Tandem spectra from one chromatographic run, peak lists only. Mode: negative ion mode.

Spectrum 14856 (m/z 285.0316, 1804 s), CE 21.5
252.8768: 1000, 112.9841: 157, 158.8893: 98

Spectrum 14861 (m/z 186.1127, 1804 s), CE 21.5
186.1126: 1000, 125.0959: 851, 158.8921: 344, 142.8969: 183, 162.1654: 73, 158.8794: 73, 62.9546: 72

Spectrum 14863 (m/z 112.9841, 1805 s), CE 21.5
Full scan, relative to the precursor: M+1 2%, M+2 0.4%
68.9942: 1000, 112.9841: 94

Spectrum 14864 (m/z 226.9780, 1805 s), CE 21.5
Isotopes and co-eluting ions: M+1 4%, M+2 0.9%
112.9841: 1000, 68.9942: 69

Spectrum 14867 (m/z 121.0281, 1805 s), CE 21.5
121.0281: 1000, 70.6837: 173, 104.2963: 29, 74.5473: 24, 56.4890: 23, 89.1880: 21

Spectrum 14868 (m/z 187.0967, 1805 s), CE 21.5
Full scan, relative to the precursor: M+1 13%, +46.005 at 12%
187.0966: 1000, 125.0958: 372, 159.8927: 250, 158.8920: 161, 142.8972: 133, 143.8977: 87, 115.9187: 35, 99.9241: 30, 82.0383: 24, 79.0686: 24

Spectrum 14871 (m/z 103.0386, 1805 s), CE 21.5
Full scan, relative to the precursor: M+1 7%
57.0331: 1000, 59.0485: 326, 71.0580: 284, 103.0386: 230, 61.9869: 78

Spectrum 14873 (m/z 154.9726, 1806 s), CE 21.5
112.9841: 1000, 60.9855: 292, 68.9942: 156, 58.9899: 115

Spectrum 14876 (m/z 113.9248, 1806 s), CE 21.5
68.9942: 1000, 69.9976: 856, 113.9248: 198, 57.0330: 51, 59.0486: 49

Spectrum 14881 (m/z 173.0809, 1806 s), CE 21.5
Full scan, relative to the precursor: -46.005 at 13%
173.0808: 1000, 111.0801: 597, 112.9844: 156, 129.8783: 147, 78.9531: 127, 61.9868: 92, 145.0854: 57, 59.0122: 56, 136.1539: 49, 63.9917: 48

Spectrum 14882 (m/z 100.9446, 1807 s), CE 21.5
100.9321: 1000, 100.9446: 951, 100.9244: 588, 99.9243: 355

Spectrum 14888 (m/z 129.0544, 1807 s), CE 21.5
85.0279: 1000, 61.9867: 639, 129.0545: 619

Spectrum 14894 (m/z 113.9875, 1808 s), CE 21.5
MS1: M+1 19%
68.9942: 1000, 69.9975: 884, 113.9873: 192, 59.0486: 60, 97.9299: 47

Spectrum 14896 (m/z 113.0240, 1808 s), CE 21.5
68.9942: 1000

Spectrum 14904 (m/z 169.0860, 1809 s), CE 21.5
125.0958: 1000, 169.0858: 379, 71.0486: 100, 134.8637: 82, 97.0642: 49, 141.0910: 42

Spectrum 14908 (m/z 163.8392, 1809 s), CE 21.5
163.8393: 1000, 71.2368: 224, 71.2405: 110, 120.0445: 65, 123.1781: 47, 59.6842: 47, 71.2280: 43

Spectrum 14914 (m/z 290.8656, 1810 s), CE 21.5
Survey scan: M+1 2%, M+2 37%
258.8756: 1000, 164.8882: 115

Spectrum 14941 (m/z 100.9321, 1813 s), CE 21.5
100.9446: 1000, 100.9322: 943, 100.9245: 574, 99.9244: 353

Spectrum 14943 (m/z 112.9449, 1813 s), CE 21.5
68.9942: 1000

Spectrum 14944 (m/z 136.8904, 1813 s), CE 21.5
136.8904: 1000, 93.0329: 155, 70.9318: 146, 93.0443: 115, 132.9590: 27

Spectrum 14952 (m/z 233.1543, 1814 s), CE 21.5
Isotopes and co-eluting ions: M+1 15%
233.1543: 1000, 138.9987: 284, 112.9842: 107, 200.9394: 68, 201.9401: 56, 201.8799: 48, 188.9416: 39, 159.8925: 29, 157.8842: 15, 92.8603: 13

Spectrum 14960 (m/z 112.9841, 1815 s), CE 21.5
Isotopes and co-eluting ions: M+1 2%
68.9942: 1000, 112.9842: 94

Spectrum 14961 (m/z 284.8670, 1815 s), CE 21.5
252.8769: 1000, 112.9842: 161, 158.8893: 110

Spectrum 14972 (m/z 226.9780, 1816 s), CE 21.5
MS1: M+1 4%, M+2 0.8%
112.9841: 1000, 68.9942: 73

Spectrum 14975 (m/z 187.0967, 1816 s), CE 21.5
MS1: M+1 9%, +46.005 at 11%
187.0968: 1000, 125.0958: 472, 159.8927: 180, 158.8917: 151, 143.8977: 146, 142.8971: 91, 99.9245: 42, 115.9195: 33, 118.9235: 30, 153.0718: 27

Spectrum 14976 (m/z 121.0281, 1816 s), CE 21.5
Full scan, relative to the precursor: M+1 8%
121.0281: 1000, 71.1814: 78, 71.1771: 49, 94.0284: 28, 67.3571: 25

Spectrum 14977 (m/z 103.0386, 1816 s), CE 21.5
57.0330: 1000, 59.0486: 221, 103.0386: 220, 61.9867: 83

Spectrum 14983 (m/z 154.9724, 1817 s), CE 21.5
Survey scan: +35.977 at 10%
112.9841: 1000, 60.9856: 250, 68.9941: 174, 58.9899: 127, 70.9331: 96, 111.0801: 41

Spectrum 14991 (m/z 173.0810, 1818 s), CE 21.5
173.0809: 1000, 111.0802: 438, 112.9840: 151, 129.8779: 81, 76.9575: 72, 129.0904: 58, 80.9239: 57, 78.9525: 54, 69.9939: 44, 162.1400: 44

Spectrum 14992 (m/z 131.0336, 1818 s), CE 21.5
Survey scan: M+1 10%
87.0437: 1000, 131.0339: 641, 113.9251: 631, 99.9243: 586, 61.9868: 391, 123.8499: 286, 81.0565: 269, 77.9248: 244, 72.0400: 231

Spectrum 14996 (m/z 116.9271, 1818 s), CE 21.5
116.9271: 1000, 99.9243: 89, 73.0279: 16, 70.9140: 15, 100.9240: 7, 70.9097: 5

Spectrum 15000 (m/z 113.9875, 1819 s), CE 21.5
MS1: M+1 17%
68.9942: 1000, 69.9976: 912, 113.9874: 205, 59.0488: 41

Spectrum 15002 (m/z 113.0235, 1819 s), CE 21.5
68.9942: 1000

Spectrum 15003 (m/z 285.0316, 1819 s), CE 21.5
252.8768: 1000, 112.9842: 175, 158.8893: 122

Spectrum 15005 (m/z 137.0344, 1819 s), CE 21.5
70.8995: 1000, 93.0330: 968, 93.0443: 817, 137.0334: 475, 108.0201: 352

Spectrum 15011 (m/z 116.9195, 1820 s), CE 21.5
99.9242: 1000, 73.0279: 246, 100.9245: 116

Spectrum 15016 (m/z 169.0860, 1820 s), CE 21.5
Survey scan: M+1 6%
125.0958: 1000, 169.0859: 277, 71.0487: 86, 134.8641: 74, 125.0593: 66, 134.8931: 50

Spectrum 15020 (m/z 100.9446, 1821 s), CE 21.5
100.9321: 1000, 100.9446: 948, 100.9245: 581, 99.9244: 365

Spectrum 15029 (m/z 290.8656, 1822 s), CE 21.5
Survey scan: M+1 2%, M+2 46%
258.8755: 1000, 164.8879: 110

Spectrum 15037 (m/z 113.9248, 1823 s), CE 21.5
68.9942: 1000, 69.9975: 837, 113.9247: 187, 70.8985: 90, 59.0487: 47, 70.9028: 46

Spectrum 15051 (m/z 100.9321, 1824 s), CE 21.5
100.9321: 1000, 85.9607: 24, 58.9229: 24

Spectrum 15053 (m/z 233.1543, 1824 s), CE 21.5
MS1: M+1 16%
233.1544: 1000, 138.9988: 268, 112.9840: 81, 200.9390: 77, 201.9404: 69, 188.9418: 63, 157.8846: 31, 201.8789: 27, 159.8928: 15, 125.9464: 14

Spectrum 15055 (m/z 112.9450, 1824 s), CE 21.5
68.9942: 1000

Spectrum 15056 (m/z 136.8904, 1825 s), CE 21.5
136.8904: 1000, 93.0330: 132, 93.0441: 101, 100.9104: 23

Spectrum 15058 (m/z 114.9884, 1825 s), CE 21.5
68.9942: 1000, 99.9243: 453, 97.9297: 98, 114.9884: 95, 50.9239: 64, 71.0123: 50

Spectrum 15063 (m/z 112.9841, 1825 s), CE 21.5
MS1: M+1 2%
68.9942: 1000, 112.9841: 110

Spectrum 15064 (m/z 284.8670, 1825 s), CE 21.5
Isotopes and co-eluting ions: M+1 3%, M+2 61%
252.8769: 1000, 112.9843: 181, 158.8891: 95

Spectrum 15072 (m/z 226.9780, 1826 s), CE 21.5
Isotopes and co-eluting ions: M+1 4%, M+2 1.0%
112.9841: 1000, 68.9942: 76

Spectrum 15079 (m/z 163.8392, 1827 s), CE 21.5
163.8391: 1000, 80.9071: 57

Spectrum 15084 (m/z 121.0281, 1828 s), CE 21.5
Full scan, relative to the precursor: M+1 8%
121.0281: 1000, 70.4496: 134, 70.4538: 68, 94.0282: 36, 81.6679: 28

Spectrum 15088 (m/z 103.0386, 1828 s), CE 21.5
57.0331: 1000, 59.0487: 239, 103.0387: 189, 81.0189: 84

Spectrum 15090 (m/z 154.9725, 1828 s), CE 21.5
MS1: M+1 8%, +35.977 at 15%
112.9841: 1000, 60.9856: 314, 68.9941: 222, 58.9900: 108

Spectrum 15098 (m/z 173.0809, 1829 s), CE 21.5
173.0807: 1000, 111.0801: 660, 112.9840: 234, 59.0122: 79, 129.8778: 75, 78.9531: 69, 166.8368: 51, 53.0281: 47

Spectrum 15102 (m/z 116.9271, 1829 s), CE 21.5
116.9271: 1000, 99.9243: 96, 73.0278: 21, 70.9150: 10, 100.9244: 8, 70.9108: 7

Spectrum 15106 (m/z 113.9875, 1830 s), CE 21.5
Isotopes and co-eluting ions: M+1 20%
68.9942: 1000, 69.9975: 932, 113.9873: 200, 59.0487: 49

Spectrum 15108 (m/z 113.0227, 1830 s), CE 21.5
68.9942: 1000

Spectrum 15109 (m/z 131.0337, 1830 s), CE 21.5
69.8908: 1000, 69.8951: 543, 87.0436: 466, 85.0643: 233, 131.0334: 206, 113.9248: 196, 78.9731: 130, 59.0122: 118

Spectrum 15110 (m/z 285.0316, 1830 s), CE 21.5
252.8769: 1000, 112.9841: 178, 158.8892: 100

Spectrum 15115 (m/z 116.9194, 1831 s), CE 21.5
99.9242: 1000, 73.0280: 168, 100.9246: 82

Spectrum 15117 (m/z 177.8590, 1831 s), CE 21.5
177.8589: 1000, 71.0922: 44, 71.0880: 35, 161.8885: 21

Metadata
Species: Solanum lycopersicum
Acquired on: Thermo Q Exactive Plus Orbitrap
Preparation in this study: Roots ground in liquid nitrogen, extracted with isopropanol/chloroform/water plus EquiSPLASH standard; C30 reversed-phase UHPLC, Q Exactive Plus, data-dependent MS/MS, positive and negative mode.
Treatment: hypoxia (48 h waterlogging)
Method: C30 reversed phase, negative mode
Strain: Moneymaker
Material: roots
Extract: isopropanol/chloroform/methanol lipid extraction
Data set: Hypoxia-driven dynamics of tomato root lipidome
